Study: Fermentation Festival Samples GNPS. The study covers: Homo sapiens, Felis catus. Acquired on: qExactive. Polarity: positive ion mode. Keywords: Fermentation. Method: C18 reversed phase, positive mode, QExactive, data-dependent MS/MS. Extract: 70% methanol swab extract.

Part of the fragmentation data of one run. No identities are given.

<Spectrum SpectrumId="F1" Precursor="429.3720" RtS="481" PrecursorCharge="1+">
<mz>107.0858 109.1014 111.1170 119.0856 121.1012 123.0805 123.1169 133.1012 135.1166 145.1010 147.1167 149.0957 149.1324 157.1010 159.1165 161.0962 161.1321 163.1480 171.1169 175.1116 185.1323 189.1273 199.1479 211.1478 213.1634 215.1426 217.1583 229.1584 253.1947 257.1894 271.2048 353.3199 357.3150 393.3515 411.3613 429.3706</mz>
<abundance>22 35 32 24 25 26 25 27 24 29 31 22 26 28 33 19 24 19 25 54 25 21 25 18 20 21 27 32 24 24 29 25 33 43 100 24</abundance>
</Spectrum>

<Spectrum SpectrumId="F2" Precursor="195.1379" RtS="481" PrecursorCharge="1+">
<mz>101.0601 105.0702 107.0858 109.0651 109.1015 111.0809 113.0601 117.0700 119.0858 121.1012 123.0804 123.1169 127.0753 131.0856 133.1013 135.0806 135.1166 139.1118 149.0595 149.0958 149.1324 151.1116 159.1166 167.0704 177.1267 177.1637 195.1373</mz>
<abundance>84 22 75 18 6 8 23 8 16 41 7 9 6 23 41 7 89 5 15 8 43 64 100 60 45 20 59</abundance>
</Spectrum>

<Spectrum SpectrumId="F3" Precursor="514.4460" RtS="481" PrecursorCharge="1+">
<mz>100.0476 101.0600 105.0700 107.0857 109.0649 109.1015 113.0597 119.0858 121.0648 121.1018 123.0798 127.0754 131.0857 133.1010 135.0804 135.1168 137.1324 147.1171 149.1324 151.1116 151.1470 159.1166 167.1059 167.1425 175.1110 177.1272 185.7850 194.1252 195.1379 233.2254 243.2091 261.2212 279.2312 343.2489 353.8728 447.3469</mz>
<abundance>3 100 7 25 12 13 22 14 17 25 5 4 4 27 3 38 5 3 51 51 3 97 4 4 3 43 3 4 69 20 6 7 7 3 3 4</abundance>
</Spectrum>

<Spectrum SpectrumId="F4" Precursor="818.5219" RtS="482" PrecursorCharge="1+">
<mz>184.0732 219.0286 237.0393 263.0184 265.0338 281.0279 291.0137 309.0236 327.0325 337.0183 339.1430 355.0290</mz>
<abundance>2 5 6 4 10 6 3 25 3 5 2 100</abundance>
</Spectrum>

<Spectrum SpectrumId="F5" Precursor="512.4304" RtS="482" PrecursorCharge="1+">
<mz>101.0238 101.0600 105.0701 107.0857 109.0650 111.0805 113.0599 119.0493 119.0856 121.0647 121.1013 125.0598 129.0546 131.0701 131.0853 133.1011 137.0962 142.0772 147.1166 149.0961 151.1116 157.1010 165.1272 175.1116 193.1221 211.1326 447.3459</mz>
<abundance>2 53 16 4 2 4 46 2 10 3 2 7 24 3 3 68 3 3 27 3 19 21 17 87 100 46 5</abundance>
</Spectrum>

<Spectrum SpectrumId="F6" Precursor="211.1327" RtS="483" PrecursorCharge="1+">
<mz>101.0600 105.0702 107.0860 109.0650 111.0809 113.0599 119.0493 119.0857 119.9572 121.1012 125.0598 129.0545 131.0699 131.0858 133.1011 137.0960 142.0774 145.1007 147.1166 149.0596 149.0961 151.1116 157.1010 165.1271 175.1116 193.1220 211.1318</mz>
<abundance>58 31 4 7 6 89 2 22 2 5 14 14 2 4 100 4 6 2 36 6 5 16 32 18 71 45 9</abundance>
</Spectrum>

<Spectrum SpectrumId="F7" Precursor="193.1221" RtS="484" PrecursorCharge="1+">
<mz>105.0702 107.0861 119.0855 121.1011 123.0806 133.1012 137.0596 147.0792 147.1167 151.1122 157.1007 165.1273 175.1113 193.1220</mz>
<abundance>20 5 21 6 4 100 3 3 37 5 6 7 27 42</abundance>
</Spectrum>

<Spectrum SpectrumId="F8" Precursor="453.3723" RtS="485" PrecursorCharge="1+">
<mz>105.0700 107.0858 109.1014 119.0856 121.1012 123.1169 133.1010 135.1168 137.1323 145.1010 147.1166 149.1323 151.1479 159.1166 161.1322 163.1475 171.1164 173.1322 175.1479 177.1636 179.1791 185.1320 187.1481 189.1636 191.1790 199.1476 201.1635 203.1792 213.1635 215.1790 227.1786 241.1947 243.2102 255.2101 269.2257 393.3508</mz>
<abundance>5 9 38 7 13 37 8 13 100 6 9 14 5 6 7 5 7 14 17 7 12 6 17 12 10 11 20 34 25 26 5 15 29 19 13 49</abundance>
</Spectrum>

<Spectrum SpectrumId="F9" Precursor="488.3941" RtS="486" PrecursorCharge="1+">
<mz>109.1014 127.1118 299.2222 327.2525 355.2843</mz>
<abundance>17 87 3 100 3</abundance>
</Spectrum>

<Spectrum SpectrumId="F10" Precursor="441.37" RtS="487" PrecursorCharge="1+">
<mz>107.0857 109.1014 111.0443 111.1171 119.0855 121.1013 123.1169 133.1012 135.1167 137.1323 147.1167 149.1324 151.1116 153.0907 161.1324 163.1480 167.1065 175.1481 177.1630 181.1220 187.1478 189.1635 191.1784 195.1378 203.1794 205.1951 217.1949 223.1689 231.2106 243.2100 245.2259 257.2258 271.2416 285.2568 303.2314 441.3720</mz>
<abundance>44 80 16 11 22 73 53 34 50 42 29 35 13 10 28 20 14 23 12 8 8 22 11 11 14 12 13 8 25 11 43 31 37 10 26 100</abundance>
</Spectrum>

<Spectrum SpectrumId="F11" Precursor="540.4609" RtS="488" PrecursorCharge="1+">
<mz>105.0700 107.0856 109.0650 111.0442 119.0857 121.1010 127.0754 133.1017 135.1169 139.0751 145.1009 151.0752 155.1062 161.1324 163.1114 175.0746 179.1432 181.1223 185.1325 193.0865 203.1422 221.1531</mz>
<abundance>4 3 29 4 8 7 3 3 5 10 22 100 3 6 32 4 6 6 3 3 5 8</abundance>
</Spectrum>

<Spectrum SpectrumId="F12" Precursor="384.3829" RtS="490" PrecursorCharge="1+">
<mz>100.0761 107.0858 109.1012 111.0804 111.1170 114.0918 121.1013 123.1168 125.0963 125.1326 128.1070 135.1170 137.1322 139.1113 142.1227 149.1323 153.1284 156.1383 163.1476 167.1430 235.2421 325.9678 331.3365 349.3462 366.3714 384.3820</mz>
<abundance>27 26 82 45 100 31 50 30 27 28 27 48 16 9 10 46 9 11 40 6 7 7 15 10 51 13</abundance>
</Spectrum>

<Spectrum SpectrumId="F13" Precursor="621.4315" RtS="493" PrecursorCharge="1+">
<mz>105.8518 109.1018 125.0515 183.0625 197.0780 211.0934 315.9816 337.1617 339.3862 396.3709 411.3480 491.3285 505.3504 533.3838 549.4631 621.4307</mz>
<abundance>3 4 2 6 12 33 3 10 3 5 16 4 10 14 3 100</abundance>
</Spectrum>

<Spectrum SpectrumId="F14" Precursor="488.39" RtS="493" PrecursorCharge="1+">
<mz>109.1012 123.1174 137.0612 157.9949 162.1316 178.8857 215.1276 239.2371 240.2754 352.4125 383.3148 435.0786 447.3435</mz>
<abundance>14 4 3 3 3 3 100 14 4 3 66 4 6</abundance>
</Spectrum>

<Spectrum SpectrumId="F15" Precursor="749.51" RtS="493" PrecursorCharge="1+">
<mz>109.1014 116.9554 120.0319 137.1324 161.0501 166.9027 184.0728 189.1119 211.0938 225.8827 226.9261 227.1267 304.8526 374.8346 437.2126 539.4300 561.4109 623.4656 749.5166</mz>
<abundance>2 1 1 1 1 1 2 5 18 1 1 9 1 1 14 2 31 2 100</abundance>
</Spectrum>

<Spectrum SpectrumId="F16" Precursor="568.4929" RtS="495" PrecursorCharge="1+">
<mz>109.0651 109.1007 110.0966 111.0808 113.8613 120.0810 121.0648 121.1016 123.0799 125.0598 126.0909 138.0912 139.0752 149.1314 155.1075 156.1019 165.0910 174.1121 532.4691 550.4832 568.4951</mz>
<abundance>4 4 4 5 3 8 8 4 5 7 24 100 21 5 5 83 14 26 6 58 33</abundance>
</Spectrum>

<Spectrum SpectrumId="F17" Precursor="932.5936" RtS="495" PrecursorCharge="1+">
<mz>251.0544 277.0338 303.0134 305.0291 321.0235 323.0389 349.0184 367.0292 395.0238 413.0354</mz>
<abundance>2 4 2 3 8 7 17 16 100 12</abundance>
</Spectrum>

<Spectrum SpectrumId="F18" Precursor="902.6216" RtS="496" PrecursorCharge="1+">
<mz>189.1125 263.1277 269.0807 283.0956 298.8304 301.1070 311.0923 329.1027 347.1121 350.8976 356.3274 357.0966 357.1702 367.1519 369.1690 371.1506 375.1071 375.1831 385.1641 391.2116 393.1175 403.1752 413.1599 421.1064 431.1696 431.2422 439.1201 441.2295 449.1792 459.2357 487.2328 505.2427 561.3052 617.3632 663.3717 902.6200</mz>
<abundance>1 1 1 1 1 1 6 5 2 1 1 4 4 1 1 1 7 1 13 1 1 3 4 1 5 3 1 1 1 6 7 1 1 1 1 100</abundance>
</Spectrum>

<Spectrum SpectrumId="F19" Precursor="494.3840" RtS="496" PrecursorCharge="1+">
<mz>105.0337 109.1015 133.1011 149.0595 163.0752 253.0419 297.2782 309.1049 311.2939 365.1676</mz>
<abundance>41 4 3 20 100 4 99 7 25 9</abundance>
</Spectrum>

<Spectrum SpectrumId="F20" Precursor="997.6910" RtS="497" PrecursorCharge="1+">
<mz>121.1020 137.0776 146.8814 220.2621 296.2043 335.2181 396.1823 405.3308 406.1652 407.4889 424.1747 426.1890 442.1838 452.1697 470.1808 480.2330 488.1924 498.1846 498.2509 516.1887 526.2406 544.2589 676.1384 685.4638 701.4540 719.4064 979.6807 997.6937</mz>
<abundance>4 3 2 3 2 19 4 3 6 3 16 4 13 9 46 4 6 3 4 4 11 3 3 100 4 3 3 95</abundance>
</Spectrum>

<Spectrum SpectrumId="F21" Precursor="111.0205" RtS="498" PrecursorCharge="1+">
<mz>102.9565 106.0148</mz>
<abundance>100 32</abundance>
</Spectrum>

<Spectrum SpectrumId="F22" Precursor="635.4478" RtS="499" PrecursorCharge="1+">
<mz>109.1011 109.9835 123.1170 127.1112 133.0848 175.0957 179.0679 197.0783 211.0936 213.1116 224.9355 235.0930 239.2363 280.2108 313.2718 321.8515 351.1762 357.2236 379.2086 407.2392 439.3778 461.3605 463.3003 469.3499 491.3332 511.5600 519.3639 635.4454</mz>
<abundance>4 1 2 6 1 2 1 54 4 12 1 2 2 1 1 1 2 4 25 2 27 13 2 2 28 2 2 100</abundance>
</Spectrum>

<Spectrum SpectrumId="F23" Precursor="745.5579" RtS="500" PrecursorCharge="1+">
<mz>109.1017 123.1167 135.1169 139.0753 145.0864 174.2076 177.0877 189.1116 227.1277 263.1607 291.1941 319.2235 320.2291 321.2413 407.3172 433.2190 447.3071 447.3654 460.1097 461.2458 489.3242 557.4203 585.4486 589.4438 599.4971 657.5048 665.4598 745.5486</mz>
<abundance>4 1 1 1 2 1 1 2 5 2 1 2 1 12 4 2 37 1 1 1 2 4 2 2 1 27 2 100</abundance>
</Spectrum>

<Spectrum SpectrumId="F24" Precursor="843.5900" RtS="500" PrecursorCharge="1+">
<mz>109.1012 125.0963 153.1284 189.1121 211.0939 227.1270 227.2011 319.2238 321.2390 335.1832 335.2173 351.2173 403.8363 531.3652 545.3422 547.3586 559.3236 561.3407 655.4897 713.4551 727.4658 825.6065 835.4122 843.5938</mz>
<abundance>1 1 1 1 3 5 1 15 7 1 6 1 1 3 18 17 1 5 34 4 1 1 1 100</abundance>
</Spectrum>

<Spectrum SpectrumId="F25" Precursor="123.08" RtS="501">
<mz>110.3152 123.0798</mz>
<abundance>2 100</abundance>
</Spectrum>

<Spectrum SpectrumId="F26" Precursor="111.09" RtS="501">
<mz>102.9567 111.0918</mz>
<abundance>2 100</abundance>
</Spectrum>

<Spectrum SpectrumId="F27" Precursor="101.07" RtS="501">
<mz>101.0348 101.0713 101.0792 101.1077</mz>
<abundance>30 100 14 27</abundance>
</Spectrum>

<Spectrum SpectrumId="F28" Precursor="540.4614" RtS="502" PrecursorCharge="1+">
<mz>101.0600 105.0701 107.0856 111.0805 113.0598 119.0855 125.0602 129.0545 131.0854 133.1011 147.1165 149.0958 151.1116 157.1008 165.1272 175.1115 193.1221 211.1326 250.2527 447.3456</mz>
<abundance>51 16 4 3 46 10 6 22 5 61 29 4 18 20 18 86 100 45 8 5</abundance>
</Spectrum>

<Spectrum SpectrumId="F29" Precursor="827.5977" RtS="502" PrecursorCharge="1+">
<mz>107.0860 109.1014 111.0810 201.2054 227.1274 227.2005 228.2030 319.2235 333.2030 529.3500 530.3491 531.3652 571.3593 653.4722 655.4894 827.5959</mz>
<abundance>1 5 1 1 1 5 2 13 1 23 2 26 3 2 29 100</abundance>
</Spectrum>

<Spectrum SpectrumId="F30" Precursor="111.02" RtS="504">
<mz>102.9566 106.0145</mz>
<abundance>100 76</abundance>
</Spectrum>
